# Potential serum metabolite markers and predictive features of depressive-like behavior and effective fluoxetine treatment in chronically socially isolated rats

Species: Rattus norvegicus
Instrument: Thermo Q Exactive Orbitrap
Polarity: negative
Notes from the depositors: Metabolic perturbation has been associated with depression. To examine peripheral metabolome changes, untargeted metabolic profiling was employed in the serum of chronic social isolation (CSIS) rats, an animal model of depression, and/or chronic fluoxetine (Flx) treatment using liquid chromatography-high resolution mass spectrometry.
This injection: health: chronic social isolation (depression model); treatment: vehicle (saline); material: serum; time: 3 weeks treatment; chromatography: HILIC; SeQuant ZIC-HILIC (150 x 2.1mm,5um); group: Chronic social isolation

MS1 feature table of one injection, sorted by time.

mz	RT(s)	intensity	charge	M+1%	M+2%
90.0283	15	2.5e5	-	-	-
83.0255	15	1.1e5	-	-	-
96.0099	15	6.3e4	-	-	-
94.9259	30	5.5e4	-	-	-
89.0295	33	1.2e4	-	-	-
89.0351	37	1.0e4	-	-	-
89.0465	37	8.1e3	-	-	-
132.8691	40	1.8e5	-	-	-
73.9707	40	3.0e4	-	-	-
89.0157	40	1.0e4	-	-	-
144.9246	44	9.6e4	-	-	-
178.8813	44	5.7e4	-	-	-
138.0320	44	3.7e4	-	-	-
180.8797	44	2.3e4	-	-	-
163.9093	44	2.2e4	-	-	-
186.9152	44	1.3e4	-	-	-
337.2052	51	5.4e5	-	-	-
294.1821	51	4.8e5	-	-	-
381.2313	51	3.2e5	-	-	-
110.9771	54	3.3e5	-	-	-
250.1453	54	7.0e4	-	-	-
240.9792	54	4.5e4	-	-	-
475.3065	58	4.7e5	-	-	-
355.2044	58	4.6e5	-	-	-
209.1188	58	4.2e5	-	-	-
283.1549	58	2.7e5	-	-	-
79.9566	58	2.2e5	-	-	-
293.2123	58	2.2e5	-	-	-
162.9835	58	2.0e5	-	-	-
195.1033	58	1.9e5	-	-	-
365.2339	58	1.5e5	-	-	-
213.1501	58	1.3e5	-	-	-
379.2149	58	1.3e5	-	-	-
211.1345	58	1.2e5	-	-	-
167.1086	58	1.1e5	-	-	-
161.0231	58	6.8e4	-	-	-
115.0414	61	5.2e5	-	-	-
137.0983	61	5.1e5	-	-	-
199.0077	61	4.4e5	-	-	-
171.0672	61	3.9e5	-	-	-
227.1294	61	3.4e5	-	-	-
183.1033	61	3.0e5	-	-	-
132.8691	61	2.9e5	-	-	-
158.0832	61	2.6e5	-	-	-
435.2754	61	2.6e5	-	-	-
121.0308	61	2.4e5	-	-	-
143.0725	61	2.1e5	-	-	-
109.0672	61	1.9e5	-	-	-
347.1867	61	1.9e5	-	-	-
237.1136	61	1.6e5	-	-	-
167.0722	61	1.5e5	-	-	-
231.9320	61	1.5e5	-	-	-
217.0721	61	1.4e5	-	-	-
75.0089	61	1.2e5	-	-	-
239.1291	61	1.1e5	-	-	-
155.0725	61	1.0e5	-	-	-
141.0933	61	9.8e4	-	-	-
169.0879	61	9.6e4	-	-	-
403.1891	61	8.4e4	-	-	-
139.1140	61	8.3e4	-	-	-
107.0515	61	7.2e4	-	-	-
257.1397	61	6.9e4	-	-	-
122.0261	61	6.8e4	-	-	-
477.3228	61	6.4e4	-	-	-
162.8401	65	5.0e5	-	-	-
885.5501	65	4.5e5	1	51	-
291.0663	65	4.1e5	-	-	-
175.0620	65	4.1e5	-	-	-
90.0284	65	4.0e5	-	-	-
66.0097	65	3.8e5	-	-	-
116.9085	65	3.2e5	-	-	-
118.9054	65	3.0e5	-	-	-
96.0099	65	2.3e5	-	-	-
92.0351	65	2.2e5	-	-	-
128.9343	65	2.1e5	-	-	-
131.0361	65	1.8e5	-	-	-
135.9721	65	1.8e5	-	-	-
75.0089	65	1.4e5	-	-	-
120.9025	65	1.1e5	-	-	-
155.8752	65	5.0e4	-	-	-
144.0677	65	4.7e4	-	-	-
123.0829	65	3.3e4	-	-	-
146.9671	68	9.8e4	-	-	-
172.0413	68	7.7e4	-	-	-
420.0987	68	6.0e4	-	-	-
430.1272	68	5.5e4	-	-	-
254.0803	68	4.2e4	-	-	-
422.0958	68	4.2e4	-	-	-
340.1587	68	3.5e4	-	-	-
240.1012	68	3.3e4	-	-	-
156.0062	68	1.3e4	-	-	-
138.0208	71	3.7e5	-	-	-
219.1073	71	3.3e4	-	-	-
187.1347	75	4.9e5	-	-	-
371.1993	75	3.1e5	1	24	-
201.0568	75	2.8e5	-	-	-
359.2228	75	2.5e5	-	-	-
185.0827	75	1.6e5	-	-	-
281.0124	75	8.7e4	-	-	-
281.0989	75	6.4e4	-	-	-
261.0437	75	4.5e4	-	-	-
171.0674	78	2.9e5	-	-	-
183.1034	78	2.6e5	-	-	-
451.2701	78	2.3e5	-	-	-
179.0723	78	2.0e5	-	-	-
227.1294	78	1.8e5	-	-	-
215.1296	78	1.8e5	-	-	-
116.9299	78	1.7e5	-	-	-
233.0129	78	1.5e5	-	-	-
237.1137	78	1.2e5	-	-	-
235.0285	78	1.1e5	-	-	-
61.9862	78	9.6e4	-	-	-
125.9301	78	7.6e4	-	-	-
441.2415	78	6.9e4	-	-	-
204.0307	78	6.2e4	-	-	-
173.1191	78	5.8e4	-	-	-
239.1292	78	4.9e4	-	-	-
253.1447	78	4.7e4	-	-	-
240.9791	78	4.1e4	-	-	-
138.0320	78	4.1e4	-	-	-
208.0656	78	3.8e4	-	-	-
251.1289	78	3.3e4	-	-	-
140.9875	78	2.7e4	-	-	-
61.9898	78	2.3e4	-	-	-
143.0724	82	5.1e5	-	-	-
367.2125	82	4.6e5	1	21	-
375.2177	82	3.9e5	-	-	-
145.0881	82	3.7e5	-	-	-
414.2134	82	3.4e5	1	19	-
145.0783	82	2.6e5	-	-	-
427.2618	82	2.6e5	-	-	-
349.2020	82	2.1e5	-	-	-
331.1912	82	2.0e5	-	-	-
199.0983	82	2.0e5	-	-	-
430.2082	82	1.6e5	-	-	-
377.2335	82	1.5e5	-	-	-
279.0985	82	1.5e5	-	-	-
157.0516	82	1.3e5	-	-	-
225.1137	82	1.3e5	-	-	-
391.2128	82	1.2e5	1	23	-
438.2133	82	1.1e5	-	-	-
448.1572	82	1.0e5	-	-	-
125.0984	82	8.9e4	-	-	-
227.0929	82	6.7e4	-	-	-
161.0253	82	6.6e4	-	-	-
365.1970	82	5.2e4	-	-	-
269.1395	82	5.1e4	-	-	-
403.1889	82	5.1e4	-	-	-
241.1448	82	4.4e4	-	-	-
393.2282	82	4.0e4	-	-	-
134.0008	82	3.8e4	-	-	-
194.0829	82	3.8e4	-	-	-
122.0260	82	3.3e4	-	-	-
172.0988	85	4.9e5	-	-	-
83.0255	85	1.9e5	-	-	-
127.0413	85	1.7e5	-	-	-
143.1088	85	1.7e5	-	-	-
197.0825	85	1.3e5	-	-	-
130.0884	85	7.2e4	-	-	-
353.2334	85	6.1e4	-	-	-
257.1397	85	5.5e4	-	-	-
140.0365	85	2.7e4	-	-	-
156.0678	89	4.1e5	-	-	-
203.0932	89	2.6e5	-	-	-
144.0677	92	3.4e5	-	-	-
161.0829	92	3.3e5	-	-	-
143.0360	95	3.0e5	-	-	-
163.0411	95	2.7e5	-	-	-
162.8951	95	2.4e5	-	-	-
141.0570	95	2.4e5	-	-	-
160.8978	95	1.8e5	-	-	-
74.0248	98	3.6e5	-	-	-
195.8115	98	1.0e5	-	-	-
230.1036	102	2.7e5	-	-	-
347.1865	102	9.3e4	-	-	-
265.0750	105	4.4e5	-	-	-
225.0443	105	4.3e5	-	-	-
100.9345	105	2.1e5	-	-	-
142.0519	105	9.0e4	-	-	-
638.8169	108	5.4e5	-	-	-
322.8985	108	4.6e5	-	-	-
89.0020	108	4.1e5	-	-	-
85.0299	108	1.1e5	-	-	-
199.8056	108	4.1e4	-	-	-
389.0909	111	4.4e5	-	-	-
91.0043	111	3.6e5	-	-	-
89.0039	111	2.5e5	-	-	-
188.9503	111	1.8e5	1	14	-
101.0254	111	1.7e5	-	-	-
216.0879	111	1.3e5	-	-	-
157.0127	111	6.3e4	-	-	-
471.2416	111	6.2e4	-	-	-
886.5532	111	3.3e4	-	-	-
73.0286	115	2.2e5	-	-	-
174.0779	115	1.1e5	-	-	-
231.0683	115	6.8e4	-	-	-
159.0308	115	5.9e4	-	-	-
231.0334	118	4.3e5	-	-	-
302.0258	118	2.6e5	-	-	-
127.0162	118	1.4e5	-	-	-
273.0438	118	1.2e5	-	-	-
429.1944	118	1.2e5	-	-	-
258.0442	118	9.8e4	-	-	-
197.8086	118	8.5e4	-	-	-
278.9999	118	7.8e4	-	-	-
233.1549	118	2.8e4	-	-	-
247.0281	121	3.6e5	-	-	-
152.9873	121	3.0e5	-	-	-
99.0097	121	2.8e5	-	-	-
191.9980	121	2.6e5	-	-	-
177.0235	121	2.4e5	-	-	-
274.0390	121	1.8e5	-	-	-
80.9655	121	1.6e5	-	-	-
373.1323	121	7.6e4	-	-	-
173.0827	121	7.0e4	-	-	-
231.9319	121	5.9e4	-	-	-
325.1314	121	3.8e4	-	-	-
278.9234	121	3.1e4	-	-	-
257.0280	124	2.5e5	-	-	-
327.1448	124	1.7e5	-	-	-
117.0158	124	1.6e5	-	-	-
236.0964	124	9.1e4	-	-	-
116.9865	124	7.1e4	-	-	-
159.0672	124	6.6e4	-	-	-
482.2946	124	6.3e4	-	-	-
89.0480	128	2.0e5	-	-	-
89.0432	128	5.6e4	-	-	-
153.0204	131	3.9e5	-	-	-
216.9816	131	3.0e5	-	-	-
250.0721	131	2.3e5	-	-	-
415.1795	131	1.7e5	-	-	-
173.0270	131	9.2e4	-	-	-
320.1172	131	8.0e4	-	-	-
512.2684	131	2.3e4	-	-	-
74.0249	134	2.7e5	-	-	-
180.8797	134	2.6e5	-	-	-
96.9610	134	1.9e5	-	-	-
190.0365	134	6.7e4	-	-	-
249.0803	134	5.9e4	-	-	-
149.0253	134	5.2e4	-	-	-
114.0210	134	4.1e4	-	-	-
187.0619	134	4.0e4	-	-	-
465.3046	134	3.9e4	-	-	-
361.1504	134	3.1e4	-	-	-
140.0365	134	2.2e4	-	-	-
89.0472	137	2.2e5	-	-	-
333.1555	137	7.2e4	-	-	-
515.3050	137	4.3e4	-	-	-
99.0461	141	1.4e5	-	-	-
144.0313	141	1.4e5	-	-	-
258.0616	141	1.2e5	-	-	-
190.0517	141	5.3e4	-	-	-
248.0599	141	4.3e4	-	-	-
293.0235	141	3.8e4	-	-	-
491.2284	144	4.8e5	1	25	-
119.0514	144	1.8e5	-	-	-
217.0273	144	1.3e5	-	-	-
229.0178	144	1.0e5	-	-	-
291.0178	144	8.9e4	-	-	-
141.0205	144	2.8e4	-	-	-
238.9692	147	3.2e5	-	-	-
251.0595	147	3.1e5	-	-	-
215.1043	147	2.2e5	-	-	-
349.0022	147	1.9e5	-	-	-
116.0519	147	1.3e5	-	-	-
259.1298	147	1.1e5	-	-	-
311.0230	147	1.0e5	-	-	-
341.1241	147	6.5e4	-	-	-
239.0597	147	6.1e4	-	-	-
243.9681	147	4.7e4	-	-	-
218.0214	147	4.2e4	-	-	-
263.0592	147	3.9e4	-	-	-
115.0221	147	3.5e4	-	-	-
201.0388	147	2.5e4	-	-	-
363.0756	150	1.8e5	-	-	-
202.0728	150	1.1e5	-	-	-
253.0177	150	1.0e5	-	-	-
108.0467	150	7.4e4	-	-	-
249.0075	150	6.8e4	-	-	-
73.9707	150	5.3e4	-	-	-
220.0654	150	4.8e4	-	-	-
98.0257	150	3.9e4	-	-	-
179.0392	150	3.4e4	-	-	-
135.8959	150	2.7e4	-	-	-
118.0172	150	1.8e4	-	-	-
635.4531	154	4.1e5	1	39	-
134.8959	154	2.6e5	-	-	-
493.2444	154	1.7e5	1	27	-
102.0207	154	1.7e5	-	-	-
262.9866	154	1.5e5	-	-	-
136.8928	154	9.4e4	-	-	-
223.0577	154	8.0e4	-	-	-
249.0981	154	6.4e4	-	-	-
633.4372	154	5.9e4	-	-	-
148.9924	154	5.0e4	-	-	-
172.0413	154	3.4e4	-	-	-
200.0571	154	2.9e4	-	-	-
154.9971	154	2.4e4	-	-	-
188.0461	154	2.0e4	-	-	-
153.0316	154	1.2e4	-	-	-
233.0128	157	5.4e5	1	10	4
210.0236	157	4.6e5	-	-	-
218.0132	157	1.5e5	-	-	-
670.4173	157	1.2e5	1	56	-
233.1033	157	8.1e4	-	-	-
497.2767	157	3.3e4	-	-	-
140.9973	157	3.1e4	-	-	-
317.0988	160	3.6e5	-	-	-
256.0651	160	3.5e5	1	15	-
290.0628	160	2.8e5	-	-	-
265.0410	160	2.4e5	-	-	-
315.0834	160	2.3e5	-	-	-
605.4059	160	1.9e5	1	47	-
204.0881	160	7.8e4	-	-	-
111.0214	160	6.2e4	-	-	-
406.1356	160	4.1e4	-	-	-
345.1017	160	3.8e4	-	-	-
236.0603	160	2.4e4	-	-	-
615.3672	164	3.2e5	1	34	45
145.0630	164	3.0e5	-	-	-
642.3863	164	2.6e5	1	52	21
343.1398	164	2.3e5	1	19	-
446.1223	164	1.8e5	-	-	-
745.4207	164	1.0e5	-	-	-
203.9976	164	9.5e4	-	-	-
160.0085	164	7.0e4	-	-	-
203.0203	164	6.6e4	-	-	-
125.0256	164	4.8e4	-	-	-
189.0583	167	5.4e5	-	-	-
252.0878	167	4.5e5	1	28	-
115.0414	167	4.5e5	-	-	-
142.0520	167	4.2e5	-	-	-
177.0413	167	3.8e5	-	-	-
577.3743	167	3.0e5	1	39	-
105.0205	167	2.9e5	-	-	-
242.0131	167	2.8e5	-	-	-
168.0675	167	1.8e5	-	-	-
133.0155	167	1.5e5	-	-	-
72.9932	167	1.4e5	-	-	-
174.0779	167	1.3e5	-	-	-
188.0619	167	1.3e5	-	-	-
116.9299	167	1.3e5	-	-	-
124.0780	167	1.1e5	-	-	-
245.0612	167	1.1e5	-	-	-
201.0233	167	1.0e5	-	-	-
80.9656	167	8.3e4	-	-	-
265.1477	167	7.7e4	-	-	-
288.0001	167	7.4e4	-	-	-
173.0464	167	5.3e4	-	-	-
205.0722	167	5.0e4	-	-	-
130.9311	167	4.8e4	-	-	-
797.4158	167	4.4e4	-	-	-
63.9925	167	4.3e4	-	-	-
190.9662	167	4.2e4	-	-	-
160.8431	167	4.1e4	-	-	-
136.8642	167	3.8e4	-	-	-
392.0482	167	3.8e4	-	-	-
389.2182	167	3.8e4	-	-	-
155.0725	167	3.4e4	-	-	-
166.0155	167	3.1e4	-	-	-
293.1774	167	3.0e4	-	-	-
191.0934	167	3.0e4	-	-	-
152.9873	167	2.6e4	-	-	-
232.9930	167	1.6e4	-	-	-
243.0640	170	3.3e5	-	-	-
202.0728	170	2.8e5	-	-	-
398.1008	170	2.1e5	1	17	-
66.0097	170	1.7e5	-	-	-
155.8752	170	1.3e5	-	-	-
188.9504	170	1.3e5	-	-	-
120.9025	170	1.0e5	-	-	-
157.8731	170	5.9e4	-	-	-
172.9922	170	4.5e4	-	-	-
264.9840	170	2.3e4	-	-	-
145.0153	170	2.1e4	-	-	-
347.1169	174	2.6e5	1	16	-
164.0130	174	2.3e5	-	-	-
128.0423	174	2.3e5	-	-	-
84.9517	174	2.1e5	-	-	-
708.4337	174	1.9e5	1	49	-
89.0478	174	1.6e5	-	-	-
247.0281	174	1.5e5	-	-	-
496.2738	174	1.4e5	-	-	-
132.8690	174	1.4e5	-	-	-
494.2584	174	1.0e5	-	-	-
160.8979	174	9.8e4	-	-	-
153.0204	174	9.6e4	-	-	-
134.8662	174	8.7e4	-	-	-
244.0463	174	6.2e4	-	-	-
549.3432	174	5.4e4	-	-	-
495.2613	174	5.4e4	-	-	-
191.0317	174	5.3e4	-	-	-
246.9918	174	4.9e4	-	-	-
73.9707	174	4.8e4	-	-	-
232.9762	174	4.7e4	-	-	-
150.9989	174	4.6e4	-	-	-
277.0019	174	4.2e4	-	-	-
131.0387	174	2.9e4	-	-	-
134.0007	174	2.4e4	-	-	-
309.1741	174	2.4e4	-	-	-
